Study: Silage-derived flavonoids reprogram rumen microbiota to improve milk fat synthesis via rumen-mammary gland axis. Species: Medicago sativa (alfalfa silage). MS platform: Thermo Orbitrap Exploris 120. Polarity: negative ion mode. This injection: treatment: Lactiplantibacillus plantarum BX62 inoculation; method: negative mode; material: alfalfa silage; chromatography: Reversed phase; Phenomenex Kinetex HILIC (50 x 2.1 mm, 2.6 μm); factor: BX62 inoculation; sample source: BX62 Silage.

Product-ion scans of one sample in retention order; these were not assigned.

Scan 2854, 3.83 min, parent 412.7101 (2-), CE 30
87.045|33
89.024|136
99.008|56
101.024|172
113.024|129
119.034|83
139.003|25
161.045|22
322.177|22
329.065|26
331.183|23
382.198|147
382.697|34
397.203|516
397.705|155
403.203|36
412.710|999
439.318|69
469.330|104
470.331|37
485.328|31
487.340|164
488.344|67
529.351|27
569.347|94
570.351|37
601.373|189
602.374|81
603.366|30
619.381|48
645.362|222
646.363|118
647.367|36
695.367|35
707.359|37
765.405|33

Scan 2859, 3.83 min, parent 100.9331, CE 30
55.019|8
57.034|14
59.014|18
73.029|52
100.933|999

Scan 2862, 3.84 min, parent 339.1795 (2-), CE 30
72.993|6
75.008|87
83.050|40
85.029|90
87.008|7
89.024|10
95.014|11
99.008|6
113.024|60
116.011|25
129.019|8
157.014|16
223.133|7
251.164|5
267.122|6
316.176|9
330.174|11
339.179|999
423.326|6
455.314|13
503.335|227
504.338|66
505.338|8
531.325|9
533.310|24
534.312|8
583.324|9
584.328|5
599.356|19
600.357|9
603.351|32
604.355|11

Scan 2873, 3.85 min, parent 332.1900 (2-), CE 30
75.008|77
83.050|38
85.029|82
87.045|40
99.045|13
113.024|55
116.011|16
157.014|22
301.172|247
301.674|98
302.176|30
307.171|18
308.180|35
316.177|819
316.679|347
317.181|70
322.177|59
322.679|23
323.184|48
332.191|999
333.694|13
427.321|28
457.330|64
458.334|22
489.356|54
490.361|18
533.309|50
534.313|20
545.310|32
546.316|20
547.325|13
557.344|13
599.355|15
603.351|43
604.358|19
647.377|12

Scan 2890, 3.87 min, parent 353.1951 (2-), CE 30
86.024|283
87.045|241
99.008|334
116.050|397
121.029|345
130.087|122
164.071|158
171.102|81
173.045|133
179.034|144
183.101|79
191.055|252
209.118|130
211.133|86
231.211|85
239.165|78
249.149|81
264.066|297
264.195|163
265.180|90
266.211|880
269.045|94
278.211|145
282.076|999
291.195|268
292.059|97
309.206|210
310.071|320
310.203|91
316.176|290
316.680|132
317.212|111
318.244|205
332.190|546
332.692|132
335.212|154

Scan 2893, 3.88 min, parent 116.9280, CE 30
73.029|141
74.024|7
99.008|15
99.925|35
116.928|999

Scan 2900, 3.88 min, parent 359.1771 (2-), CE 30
85.029|161
89.024|31
95.013|42
99.008|14
103.003|23
113.024|514
114.027|25
115.003|23
131.034|17
133.014|68
135.008|16
143.107|17
148.044|23
157.014|16
171.102|42
175.024|60
180.011|14
183.137|14
193.034|13
215.128|69
227.128|20
235.045|92
269.045|14
271.192|16
283.194|12
297.206|91
301.201|17
316.026|17
338.169|14
342.007|69
359.177|304
437.304|136
438.308|42
439.320|999
440.323|294
441.326|27

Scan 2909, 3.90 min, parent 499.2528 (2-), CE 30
106.392|24
113.024|85
115.040|18
119.034|29
131.035|20
143.035|29
145.050|28
157.013|28
161.045|17
163.060|24
205.071|35
455.309|24
477.238|42
477.742|30
478.247|999
478.749|509
479.250|106
631.381|24
691.404|18
793.432|44
809.428|23
811.445|355
812.447|145
813.454|28
835.450|26
853.455|315
854.459|139
855.466|23
939.490|153
940.496|78
941.491|17
955.482|20
956.514|21
957.502|533
958.505|263
959.507|54

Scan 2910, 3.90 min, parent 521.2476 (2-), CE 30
113.024|215
152.011|286
285.043|128
329.066|178
399.091|460
478.244|999
478.748|523
499.253|969
499.757|168
500.251|247
501.241|246
714.203|135
792.842|155
811.446|368
815.910|167
853.449|346
939.493|217
957.498|562
958.498|288

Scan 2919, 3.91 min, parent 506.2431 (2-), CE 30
113.024|650
115.039|72
121.029|75
131.035|284
135.045|70
143.035|94
157.013|120
163.061|111
175.025|83
193.033|375
205.071|120
283.024|158
284.031|666
285.040|141
314.043|95
329.065|295
329.230|147
330.068|194
337.165|207
338.172|999
340.263|146
384.254|219
402.263|354
439.318|418
455.316|142
463.101|532
463.241|137
470.231|114
477.221|210
486.243|185
506.239|294
677.354|463
865.411|85
923.458|87
927.507|93
955.462|84

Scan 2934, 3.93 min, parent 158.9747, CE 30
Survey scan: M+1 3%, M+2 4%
100.933|999
101.933|58
115.920|12
116.928|19
158.975|27

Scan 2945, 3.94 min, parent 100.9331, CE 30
55.019|7
57.034|15
59.014|19
73.029|46
100.933|999

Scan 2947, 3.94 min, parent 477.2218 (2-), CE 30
101.024|96
103.003|72
103.040|30
113.024|301
114.027|14
115.040|60
119.034|17
131.034|260
132.038|12
133.014|26
143.034|58
145.050|24
157.014|15
163.024|14
163.060|117
175.024|25
193.034|397
194.038|21
205.071|39
247.081|41
284.030|11
338.172|999
338.673|362
339.175|52
433.091|17
439.319|675
440.323|191
441.327|16
477.228|105
501.320|40
677.351|441
678.354|156
679.357|20
749.372|34
750.376|14
865.420|29

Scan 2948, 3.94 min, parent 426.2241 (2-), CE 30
90.164|38
96.961|26
99.008|66
100.933|53
101.024|58
113.024|88
116.071|353
116.928|32
117.019|31
119.036|22
157.014|33
171.104|20
209.154|42
251.164|75
278.139|35
309.206|63
327.216|294
333.080|18
382.202|20
404.210|165
404.712|72
405.218|52
408.276|66
439.320|39
440.326|19
649.392|23
762.412|49
763.420|19
793.433|257
794.436|103
795.442|21
809.433|85
810.440|34
811.445|999
812.448|431
813.447|78

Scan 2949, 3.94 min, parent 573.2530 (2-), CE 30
131.035|526
143.035|102
145.050|65
157.014|90
163.061|199
175.024|252
193.034|185
205.071|143
247.081|115
269.046|59
277.092|60
325.076|222
329.167|78
337.113|89
338.172|134
338.674|67
404.193|999
404.695|347
410.208|57
427.062|57
439.320|788
440.325|188
543.243|955
543.744|406
544.246|77
571.326|65
615.351|242
616.350|74
677.353|144
678.351|48
809.395|659
810.396|211
811.396|49
997.455|56
1087.551|232
1088.542|106

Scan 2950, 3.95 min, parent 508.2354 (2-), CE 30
113.024|352
115.040|70
131.034|275
133.014|28
137.024|80
143.035|65
163.060|160
175.024|27
193.034|549
194.040|28
205.071|45
247.081|48
315.050|148
338.172|999
338.224|42
338.673|680
339.176|166
339.675|24
439.320|638
440.323|277
441.328|56
477.221|190
477.722|234
478.225|90
486.243|67
486.745|77
487.248|29
501.316|43
508.235|39
677.352|442
678.355|340
679.358|82
750.377|42
955.467|72
956.461|72
957.476|39

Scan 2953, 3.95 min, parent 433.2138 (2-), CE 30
101.024|387
110.072|27
113.024|140
119.034|76
131.034|33
143.034|44
154.062|47
161.045|139
203.054|32
221.066|90
271.161|137
271.662|35
323.096|49
381.207|62
381.708|27
433.213|159
437.302|21
438.313|34
439.319|891
440.323|231
441.326|23
481.331|31
483.309|999
484.312|290
485.312|33
543.330|278
544.334|87
585.339|79
586.344|26
601.372|101
602.376|36
643.380|39
705.382|117
706.385|48
747.391|92
748.397|35

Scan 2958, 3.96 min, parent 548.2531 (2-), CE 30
115.040|14
119.035|10
125.024|89
131.035|13
143.034|74
161.045|12
163.061|25
205.071|42
247.082|10
381.209|17
412.208|26
439.320|17
454.238|15
469.332|36
476.230|30
476.736|18
485.237|999
485.738|414
485.829|11
486.240|97
487.339|62
488.343|15
569.349|25
601.371|65
602.373|22
619.385|11
645.360|103
646.363|39
953.473|42
954.464|20
971.480|79
972.487|34

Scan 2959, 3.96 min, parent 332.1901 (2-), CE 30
75.008|95
85.029|94
87.045|43
113.024|45
129.091|52
171.102|92
301.172|276
301.673|92
313.237|323
314.240|103
316.177|882
316.679|341
317.181|43
322.176|56
323.184|42
329.232|227
330.234|58
332.191|999
457.332|54
489.356|52
533.312|63

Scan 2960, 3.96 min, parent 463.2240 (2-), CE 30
99.008|33
101.024|33
108.021|50
113.024|104
137.024|414
138.027|34
145.029|143
150.041|49
152.011|519
153.018|60
161.024|35
163.040|80
171.103|30
269.009|28
269.044|413
270.048|48
283.022|34
284.032|80
285.037|42
299.184|44
308.201|165
309.205|37
317.196|114
323.185|92
323.686|65
327.215|50
330.234|43
419.236|67
439.320|40
445.218|47
463.225|999
483.309|34
509.073|47
633.399|32
647.375|45
657.130|31

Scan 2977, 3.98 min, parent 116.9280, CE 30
73.029|161
74.024|7
99.008|18
99.925|33
116.928|999

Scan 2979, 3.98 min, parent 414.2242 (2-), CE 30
87.008|21
87.045|234
89.024|16
95.014|13
99.008|38
100.933|41
101.024|14
103.003|19
113.024|105
117.019|16
120.012|12
131.034|14
137.024|86
157.013|16
169.123|33
175.024|33
183.138|19
193.034|66
203.082|15
289.056|12
321.143|14
327.203|14
351.055|168
352.058|23
371.089|15
396.213|51
396.716|13
405.217|31
406.211|16
414.224|999
643.296|108
644.300|36
653.423|20
654.427|12
741.404|86
742.409|34

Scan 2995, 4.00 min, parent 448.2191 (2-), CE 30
96.960|364
98.955|20
99.008|18
113.024|22
115.040|20
119.050|22
121.029|82
136.016|23
137.024|237
138.028|18
139.076|46
145.029|366
157.086|40
163.039|74
211.132|18
241.001|28
256.996|71
285.039|78
285.206|18
289.215|86
291.232|146
303.217|59
309.243|24
325.058|999
325.197|17
326.062|416
326.112|19
327.057|133
327.217|60
329.233|23
349.273|79
389.232|108
404.208|26
431.242|23
811.443|95
812.443|43

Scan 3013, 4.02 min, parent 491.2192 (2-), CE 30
103.003|30
111.081|50
113.024|155
131.034|69
143.034|43
145.049|27
157.013|30
161.023|38
163.060|30
181.050|51
193.034|162
205.070|60
338.172|389
338.674|126
359.278|59
396.196|92
396.694|29
403.320|165
439.320|137
440.325|32
455.315|53
460.219|38
469.224|751
469.725|372
470.228|89
491.217|999
569.347|54
613.334|66
631.343|61
775.387|37
793.397|383
794.400|152
795.411|36
839.401|73
881.412|120
882.408|42

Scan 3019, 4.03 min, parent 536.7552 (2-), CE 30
113.024|81
115.040|31
119.035|28
131.035|39
139.004|27
143.034|48
161.046|23
163.060|56
205.071|94
469.329|34
485.237|203
485.740|107
486.240|38
487.341|21
489.238|43
495.347|27
498.245|999
498.746|599
499.248|189
499.749|34
513.356|33
514.239|22
520.241|33
520.742|28
527.249|23
536.754|441
601.375|41
627.376|45
645.362|66
646.362|26
671.379|56
891.462|25
953.470|382
954.472|205
955.475|66
971.484|30

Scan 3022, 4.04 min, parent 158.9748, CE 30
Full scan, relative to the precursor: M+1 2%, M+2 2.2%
100.933|999
101.933|61
115.920|14
116.928|19
158.975|33

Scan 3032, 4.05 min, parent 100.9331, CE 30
55.019|6
57.034|11
59.014|17
73.029|47
100.933|999

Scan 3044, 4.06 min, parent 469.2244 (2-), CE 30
99.008|20
101.024|23
113.024|50
115.039|25
131.034|42
139.003|9
143.034|32
163.061|16
205.071|39
321.169|13
321.671|9
330.175|33
330.675|15
387.190|8
396.194|20
396.697|13
437.303|14
460.219|43
460.718|21
467.315|64
469.224|999
470.729|33
483.309|8
485.325|102
486.328|39
567.328|35
568.332|11
599.355|119
600.359|49
601.359|9
617.365|15
643.346|106
644.349|46
661.358|13
713.382|15
811.416|15

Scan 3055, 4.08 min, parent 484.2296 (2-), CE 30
101.024|81
103.040|14
113.024|68
115.040|23
119.035|25
131.034|27
139.003|16
143.034|41
161.045|12
163.061|35
205.071|57
211.133|14
254.175|13
380.200|18
411.201|35
411.702|16
437.304|29
453.230|20
467.314|97
468.317|21
475.224|36
475.728|19
484.228|999
486.328|33
567.331|45
568.335|16
581.344|17
599.356|171
600.359|57
601.361|13
617.367|28
643.346|162
644.350|53
645.360|17
743.401|18
841.421|15

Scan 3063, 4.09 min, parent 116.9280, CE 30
73.029|158
74.024|6
99.008|16
99.925|35
116.928|999

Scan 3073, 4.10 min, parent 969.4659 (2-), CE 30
157.014|9
163.060|7
205.071|12
437.305|5
467.315|13
485.325|25
567.329|16
599.356|37
600.360|8
617.366|9
643.345|112
644.349|23
743.397|9
761.407|37
762.410|9
779.419|9
907.465|94
908.467|30
925.478|12
951.456|19
952.456|7
969.465|999
971.461|9

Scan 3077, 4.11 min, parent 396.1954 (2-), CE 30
85.029|88
89.024|53
95.013|9
96.960|12
99.008|24
101.024|17
112.016|6
113.024|32
131.034|8
158.118|6
183.102|6
203.082|6
255.160|14
313.237|23
314.240|7
321.170|18
321.673|7
330.174|24
330.676|10
396.195|999
437.303|12
467.315|40
468.319|13
483.310|7
485.325|111
486.329|31
527.338|12
567.330|43
568.336|14
599.357|102
600.359|38
617.367|15
643.346|80
644.351|30
665.350|21
666.354|7

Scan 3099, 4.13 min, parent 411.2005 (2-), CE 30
89.024|48
95.013|10
96.960|8
99.008|36
101.024|64
113.024|48
116.071|9
117.019|9
119.035|23
139.003|6
157.013|8
161.045|7
311.221|27
321.168|13
330.175|10
366.226|9
368.243|14
411.200|999
437.305|22
438.307|6
467.315|51
468.318|15
485.325|73
486.329|24
527.335|9
567.331|45
568.334|16
581.345|7
599.356|76
600.361|24
617.369|20
643.346|111
644.350|36
645.353|7
695.361|18
696.368|7

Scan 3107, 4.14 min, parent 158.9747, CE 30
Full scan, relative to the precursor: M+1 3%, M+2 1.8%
100.933|999
101.933|61
115.920|11
116.928|22
158.975|31

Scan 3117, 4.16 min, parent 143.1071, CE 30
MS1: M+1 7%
143.070|5
143.077|7
143.107|999
143.130|6
143.137|7

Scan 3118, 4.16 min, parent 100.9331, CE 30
57.034|7
59.014|12
73.029|31
100.933|999

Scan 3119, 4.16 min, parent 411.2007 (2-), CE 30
87.045|14
89.024|38
99.008|55
101.024|36
101.060|37
113.024|75
116.071|16
117.019|22
131.034|14
139.113|25
175.023|22
191.019|53
193.034|66
269.044|15
313.237|62
351.055|127
368.244|30
391.203|19
404.212|46
404.715|24
412.705|210
413.150|61
413.214|999
413.718|463
414.219|110
487.332|28
569.335|14
573.252|15
601.359|21
643.294|100
644.293|35
645.354|34
725.371|24
739.384|18
740.395|48
741.398|31

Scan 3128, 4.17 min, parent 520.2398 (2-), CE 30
113.024|511
114.056|101
121.030|95
124.860|64
137.025|75
143.035|118
152.011|108
153.018|161
161.045|82
164.071|81
170.119|71
185.120|65
195.066|135
205.072|67
235.046|99
289.183|64
327.959|65
329.167|65
359.176|220
378.648|73
399.092|196
400.439|72
439.321|364
470.249|175
477.239|999
477.743|536
478.241|116
498.246|90
499.242|64
795.458|85
809.432|368
842.229|73
937.464|209
938.486|95
955.479|306
956.487|149

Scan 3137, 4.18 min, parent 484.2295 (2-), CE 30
101.024|60
113.024|57
115.040|20
119.035|14
131.035|18
143.035|25
163.060|27
205.071|49
380.197|22
380.701|15
411.201|21
437.307|19
453.230|17
453.729|13
462.235|63
462.736|72
463.239|44
463.739|23
467.315|51
468.320|15
475.224|31
475.725|15
484.229|999
486.328|19
567.328|30
599.356|86
600.359|33
643.346|123
644.348|29
645.354|14
779.419|56
780.424|50
781.428|27
907.470|37
908.466|42
909.466|23

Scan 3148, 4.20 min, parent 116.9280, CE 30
73.029|148
74.024|6
99.008|16
99.925|38
116.928|999
